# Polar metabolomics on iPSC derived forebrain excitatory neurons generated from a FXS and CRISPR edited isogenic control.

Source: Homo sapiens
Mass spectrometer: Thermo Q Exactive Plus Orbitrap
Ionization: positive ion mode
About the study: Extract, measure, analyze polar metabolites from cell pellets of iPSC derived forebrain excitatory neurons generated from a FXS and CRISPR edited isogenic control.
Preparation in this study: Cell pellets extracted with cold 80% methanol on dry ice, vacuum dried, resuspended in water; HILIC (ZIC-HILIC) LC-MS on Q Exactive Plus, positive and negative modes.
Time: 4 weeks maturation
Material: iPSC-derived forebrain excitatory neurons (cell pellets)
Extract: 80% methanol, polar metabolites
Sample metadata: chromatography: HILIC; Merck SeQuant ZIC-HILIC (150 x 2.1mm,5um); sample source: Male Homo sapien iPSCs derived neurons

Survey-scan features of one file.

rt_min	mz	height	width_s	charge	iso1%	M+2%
14.89	529.985	2.1e4	12	-	-	-
14.91	171.959	2.6e4	71	-	-	-
14.91	212.164	2.6e4	67	-	-	-
14.91	140.070	2.5e4	33	-	-	-
14.91	239.106	2.2e4	13	-	-	-
14.91	83.050	2.1e4	13	-	-	-
14.94	124.041	1.1e5	42	-	-	-
14.94	120.091	4.5e4	36	-	-	-
14.94	290.269	2.4e4	46	-	-	-
14.94	373.322	2.2e4	7	-	-	-
14.94	121.101	2.1e4	17	-	-	-
14.94	153.066	2.1e4	20	-	-	-
14.96	142.052	2.4e4	19	-	-	-
14.96	212.081	2.0e4	20	-	-	-
14.98	85.051	2.5e4	113	-	-	-
14.98	174.112	2.4e4	26	-	-	-
14.98	284.206	2.3e4	12	-	-	-
14.98	184.889	1.9e4	6	-	-	-
14.98	164.070	1.6e4	9	-	-	-
15.01	162.113	2.7e4	68	-	-	-
15.01	206.190	1.8e4	12	-	-	-
15.03	100.112	4.5e5	10	-	-	-
15.03	96.081	2.2e5	36	-	-	-
15.03	204.008	2.6e4	23	-	-	-
15.03	183.113	2.0e4	7	-	-	-
15.03	190.134	1.9e4	16	-	-	-
15.03	142.098	1.8e4	17	-	-	-
15.06	238.144	2.5e4	28	-	-	-
15.06	275.175	2.5e4	55	-	-	-
15.06	219.983	2.1e4	10	-	-	-
15.08	135.077	2.3e4	22	-	-	-
15.08	177.127	2.1e4	39	-	-	-
15.08	170.154	2.1e4	16	-	-	-
15.08	106.052	2.0e4	7	-	-	-
15.08	163.123	1.6e4	20	-	-	-
15.11	155.107	2.0e4	12	-	-	-
15.13	74.118	2.7e4	22	-	-	-
15.13	264.196	2.4e4	9	-	-	-
15.13	192.102	2.2e4	42	-	-	-
15.13	196.133	2.0e4	16	-	-	-
15.13	187.144	1.9e4	16	-	-	-
15.13	209.154	1.9e4	10	-	-	-
15.15	283.165	3.0e4	41	-	-	-
15.15	238.180	2.8e4	42	-	-	-
15.15	276.975	2.6e4	29	-	-	-
15.15	194.137	2.6e4	65	-	-	-
15.15	133.086	2.4e4	38	-	-	-
15.15	149.082	2.1e4	32	-	-	-
15.15	118.069	2.0e4	25	-	-	-
15.15	159.076	2.0e4	19	-	-	-
15.18	124.041	1.0e5	23	-	-	-
15.18	228.123	2.5e4	49	-	-	-
15.18	203.184	2.4e4	33	-	-	-
15.18	278.202	2.1e4	19	-	-	-
15.18	142.052	2.1e4	23	-	-	-
15.18	241.216	1.9e4	10	-	-	-
15.18	365.105	1.6e4	17	-	-	-
15.20	183.102	2.3e4	31	-	-	-
15.20	203.107	1.6e4	7	-	-	-
15.23	188.107	2.3e4	20	-	-	-
15.23	116.962	2.1e4	30	-	-	-
15.25	70.066	2.2e5	15	1	12	-
15.25	118.083	6.6e4	15	-	-	-
15.25	118.091	6.2e4	35	-	-	-
15.25	159.100	2.6e4	38	-	-	-
15.25	138.103	2.3e4	13	-	-	-
15.25	166.098	2.3e4	29	-	-	-
15.25	158.137	1.9e4	32	-	-	-
15.27	123.092	2.4e4	41	-	-	-
15.27	220.170	1.9e4	15	-	-	-
15.27	206.154	1.6e4	16	-	-	-
15.30	100.112	4.8e5	17	-	-	-
15.30	131.082	2.1e4	25	-	-	-
15.30	267.173	2.0e4	22	-	-	-
15.30	260.011	1.8e4	6	-	-	-
15.32	230.175	2.3e4	17	-	-	-
15.35	95.061	4.0e5	29	-	-	-
15.35	209.165	2.1e4	10	-	-	-
15.35	104.037	1.9e4	7	-	-	-
15.37	212.085	5.2e4	144	-	-	-
15.40	83.050	2.7e4	38	-	-	-
15.40	223.119	2.3e4	12	-	-	-
15.42	198.001	2.0e4	12	-	-	-
15.42	227.164	1.7e4	16	-	-	-
15.44	140.070	2.7e4	44	-	-	-
15.44	146.154	2.2e4	42	-	-	-
15.44	175.131	1.9e4	9	-	-	-
15.44	153.077	1.8e4	9	-	-	-
15.47	118.099	2.7e4	13	-	-	-
15.47	97.065	2.6e4	26	-	-	-
15.47	182.118	2.1e4	7	-	-	-
15.47	206.190	2.1e4	32	-	-	-
15.47	126.078	1.9e4	22	-	-	-
15.47	200.165	1.8e4	12	-	-	-
15.49	280.984	2.0e4	20	-	-	-
15.49	119.040	1.7e4	9	-	-	-
15.52	297.242	2.1e4	57	-	-	-
15.52	183.102	2.0e4	12	-	-	-
15.52	196.133	1.9e4	29	-	-	-
15.52	130.098	1.7e4	9	-	-	-
